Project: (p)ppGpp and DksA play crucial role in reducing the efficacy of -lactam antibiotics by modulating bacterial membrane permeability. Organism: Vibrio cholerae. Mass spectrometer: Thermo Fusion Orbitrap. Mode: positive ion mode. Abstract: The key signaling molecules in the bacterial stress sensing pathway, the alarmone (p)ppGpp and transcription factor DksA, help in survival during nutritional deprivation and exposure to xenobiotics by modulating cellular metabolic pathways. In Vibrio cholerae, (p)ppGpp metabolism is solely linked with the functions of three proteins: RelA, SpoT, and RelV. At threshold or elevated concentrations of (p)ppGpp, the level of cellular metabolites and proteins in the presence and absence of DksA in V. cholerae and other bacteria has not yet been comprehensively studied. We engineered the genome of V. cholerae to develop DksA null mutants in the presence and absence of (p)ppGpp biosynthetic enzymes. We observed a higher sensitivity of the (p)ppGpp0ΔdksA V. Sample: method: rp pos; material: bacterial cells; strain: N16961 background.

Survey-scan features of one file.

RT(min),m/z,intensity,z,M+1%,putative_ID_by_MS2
10.77,465.250,6.0e4,-,-,
10.80,747.517,2.4e5,1,43,C40H76O10P+
10.80,299.258,1.5e5,1,18,
10.80,714.505,1.3e5,1,43,
10.80,371.258,9.1e4,-,-,
10.80,313.274,8.6e4,1,22,
10.80,303.232,7.6e4,1,19,
10.83,692.523,2.8e6,1,41,PE 32:0; C37H74NO8P [M+H]+
10.83,730.538,8.9e5,1,44,PE 35:2; C40H76NO8P [M+H]+
10.83,256.264,8.8e5,1,19,
10.83,575.503,4.1e5,1,40,
10.83,769.499,2.6e5,1,45,C40H75O10P [M+Na]+
10.83,764.543,2.3e5,1,44,PG 34:2; C40H75O10P [M+NH4]+
10.83,577.520,1.3e5,1,45,C37H69O4+
10.83,283.263,1.3e5,1,20,
10.83,594.582,1.1e5,1,41,C38H76NO3+
10.83,438.503,8.9e4,1,35,
10.83,365.739,7.8e4,2,44,
10.83,323.256,6.1e4,-,-,
10.83,429.319,5.4e4,-,-,
10.86,662.476,2.5e6,1,40,
10.86,456.441,8.5e5,1,30,C28H58NO3+
10.86,684.458,1.2e5,1,38,
10.86,366.373,1.1e5,1,26,
10.86,350.715,6.5e4,2,34,
10.89,463.303,1.0e5,-,-,
10.89,458.348,6.7e4,-,-,
10.89,419.277,6.6e4,-,-,
10.89,377.739,6.6e4,2,47,
10.89,727.460,5.8e4,1,46,
10.89,723.509,4.5e4,-,-,
10.92,590.426,1.3e5,1,34,C31H60NO9+
10.92,634.453,1.3e5,1,36,
10.92,546.400,1.2e5,1,34,
10.92,507.329,1.1e5,1,31,
10.92,349.181,1.1e5,1,23,
10.92,678.480,1.0e5,-,-,
10.92,551.355,1.0e5,1,29,
10.92,595.382,9.8e4,1,32,
10.92,502.374,8.9e4,-,-,
10.92,639.408,8.9e4,1,39,
10.92,608.429,7.2e4,1,37,
10.92,683.434,7.2e4,-,-,
10.92,371.163,5.6e4,-,-,
10.95,325.235,8.6e5,-,-,
10.95,537.395,3.1e5,1,32,
10.95,558.437,1.1e5,-,-,
10.95,261.221,8.0e4,1,19,
10.95,285.242,6.3e4,-,-,
10.98,716.523,2.5e6,1,44,PE 34:2; C39H74NO8P [M+H]+
10.98,532.439,3.2e5,1,34,
10.98,515.413,2.4e5,1,32,
10.98,738.505,1.1e5,1,41,
11.01,704.522,2.0e5,-,-,PE 33:1; C38H74NO8P [M+H]+
11.01,473.345,1.8e5,1,26,
11.01,429.319,1.4e5,1,22,
11.01,600.468,1.4e5,1,28,
11.01,310.310,1.0e5,1,20,
11.01,424.363,1.0e5,-,-,
11.01,428.337,9.1e4,-,-,
11.01,451.363,7.6e4,1,27,
11.01,407.337,4.5e4,-,-,
11.04,480.309,1.1e6,1,25,LPE 18:1; C23H46NO7P [M+H]+
11.04,512.416,2.1e5,1,29,C26H58NO8+
11.04,468.390,2.0e5,1,21,
11.04,556.442,1.8e5,1,29,
11.04,496.340,1.7e5,1,25,LPC 16:0; C24H50NO7P [M+H]+
11.04,517.371,1.4e5,1,27,
11.04,561.397,1.2e5,1,31,
11.04,605.423,8.9e4,1,34,
11.04,644.494,8.8e4,1,39,
11.04,649.450,7.0e4,1,34,
11.04,495.389,6.7e4,1,28,
11.04,336.326,6.2e4,-,-,
11.04,688.521,5.8e4,1,46,
11.04,539.416,5.1e4,1,31,
11.07,454.293,8.5e6,1,23,
11.07,476.275,3.2e5,-,-,LPE 16:0; C21H44NO7P [M+Na]+
11.07,219.174,4.7e4,-,-,
11.10,640.624,1.2e5,1,42,C40H82NO4+
11.10,381.298,6.7e4,-,-,
11.13,338.342,4.4e6,1,24,C22H44NO+
11.13,360.324,3.6e5,1,22,
11.13,416.356,4.7e4,-,-,
11.16,284.295,1.3e6,1,19,C18H38NO+
11.16,385.293,1.2e5,1,22,
11.16,341.266,7.8e4,-,-,
11.16,380.337,6.5e4,-,-,
11.16,363.311,6.0e4,-,-,
11.16,319.285,5.4e4,-,-,
11.16,373.219,4.5e4,-,-,
11.19,712.489,6.1e5,1,42,
11.19,636.460,3.1e5,1,39,PE 28:0; C33H66NO8P [M+H]+
11.19,356.742,2.0e5,2,53,
11.22,480.309,3.3e6,1,25,LPE 18:1; C23H46NO7P [M+H]+
11.22,484.473,1.4e6,1,33,C30H62NO3+
11.22,660.460,2.0e5,1,44,PE 30:2; C35H66NO8P [M+H]+
11.22,344.316,1.1e5,-,-,
11.22,502.291,9.4e4,-,-,C23H46NNaO7P+
11.22,494.566,4.9e4,1,39,
11.25,372.717,1.1e5,1,18,
11.25,717.468,4.9e4,2,77,
11.28,690.507,2.5e7,1,41,
11.28,485.287,7.6e4,-,-,
11.28,467.277,6.6e4,-,-,
11.31,364.731,5.9e5,2,41,
11.31,709.480,1.6e5,2,73,
11.31,701.492,4.8e4,2,103,
11.33,596.598,4.3e6,1,42,C38H78NO3+
11.33,526.432,2.0e5,1,29,
11.33,482.405,1.9e5,1,27,C25H56NO7+
11.33,443.334,1.9e5,1,27,
11.33,487.361,1.7e5,1,26,
11.33,570.458,1.6e5,1,32,C29H64NO9+
11.33,531.387,1.6e5,1,32,
11.33,438.379,1.4e5,1,21,
11.33,575.413,1.2e5,1,30,
11.33,614.484,1.1e5,1,33,
11.33,465.379,9.3e4,1,23,
11.33,409.329,9.2e4,1,26,
11.33,399.308,7.6e4,1,20,
11.33,619.439,7.6e4,1,35,
11.33,509.405,6.8e4,1,28,
11.33,658.511,6.6e4,1,39,
11.33,394.353,6.2e4,-,-,
11.33,421.353,5.6e4,1,26,
11.33,553.431,5.0e4,1,37,
11.33,377.326,4.7e4,-,-,
11.33,678.472,4.5e4,1,35,
11.36,300.290,8.5e4,-,-,
11.36,427.390,7.2e4,-,-,
11.36,582.582,5.2e4,1,43,
11.39,356.352,1.2e5,1,24,C22H46NO2+
11.39,705.526,8.2e4,-,-,
11.42,662.476,8.4e5,1,37,
11.42,256.264,2.9e5,-,-,Palmitamide; C16H33NO [M+H]+
11.42,670.468,2.2e5,1,44,C40H64NO7+
11.42,612.593,1.4e5,1,45,C38H78NO4+
11.42,722.488,8.0e4,2,76,
11.42,732.517,5.2e4,1,49,
11.45,427.303,2.8e5,1,22,
11.45,422.348,9.9e4,-,-,
11.45,511.303,7.5e4,1,29,
11.45,675.423,6.8e4,1,35,
11.45,405.321,6.2e4,-,-,
11.45,493.292,5.6e4,-,-,
11.48,353.266,1.2e6,1,21,
11.48,313.274,8.1e5,1,20,C19H37O3+
11.48,331.284,2.8e5,-,-,
11.48,415.237,1.5e5,-,-,
11.48,494.324,1.5e5,1,33,
11.48,387.310,1.4e5,-,-,
11.48,399.259,6.5e4,-,-,
11.48,480.550,4.9e4,1,36,
11.51,259.206,1.5e5,1,19,C18H27O+
11.51,336.326,5.3e4,-,-,
11.54,101.096,1.6e5,-,-,C6H13O+
11.54,625.551,8.2e4,1,40,
11.54,385.725,6.8e4,2,47,
11.54,744.486,4.5e4,-,-,
11.57,568.567,5.1e6,1,40,C36H74NO3+
11.57,378.240,3.1e5,-,-,
11.57,369.750,1.7e5,2,55,
11.57,735.496,1.6e5,2,83,
11.57,87.081,1.1e5,-,-,C5H11O+
11.57,522.597,9.2e4,1,42,
11.57,378.741,4.9e4,-,-,
11.60,738.504,6.5e5,1,44,C39H74NO8P [M+Na]+
11.60,339.184,1.8e5,-,-,
11.60,228.232,1.1e5,-,-,
11.63,552.414,5.1e4,-,-,
11.66,716.523,1.9e7,1,44,PE 34:2; C39H74NO8P [M+H]+
11.66,678.507,1.7e5,1,36,PE 31:0; C36H72NO8P [M+H]+
11.66,716.295,1.3e5,-,-,
11.66,716.760,1.3e5,-,-,
11.66,716.276,1.1e5,-,-,
11.66,716.002,1.1e5,1,58,
11.66,353.673,7.8e4,-,-,
11.66,738.529,7.1e4,-,-,
11.69,353.266,3.1e7,1,20,
11.69,331.284,7.7e6,1,20,
11.69,683.544,6.7e6,1,42,
11.69,348.311,4.9e6,1,21,MG 16:0; C19H38O4 [M+NH4]+
11.69,313.274,2.7e6,1,21,C19H37O3+
11.69,415.237,1.8e6,1,21,
11.69,515.396,1.4e6,2,57,
11.69,369.240,8.8e5,1,21,
11.69,680.536,8.7e5,2,75,
11.69,708.015,6.9e5,2,88,
11.69,745.513,5.0e5,1,42,
11.69,507.408,2.5e5,2,80,
11.69,431.209,2.3e5,1,22,
11.69,634.444,1.9e5,1,40,
11.69,407.275,1.3e5,1,22,
11.69,700.026,1.1e5,-,-,
11.69,730.539,1.1e5,1,36,
11.69,350.257,1.1e5,-,-,
11.69,282.279,1.1e5,-,-,
11.69,523.382,9.9e4,-,-,
11.69,239.237,9.2e4,-,-,
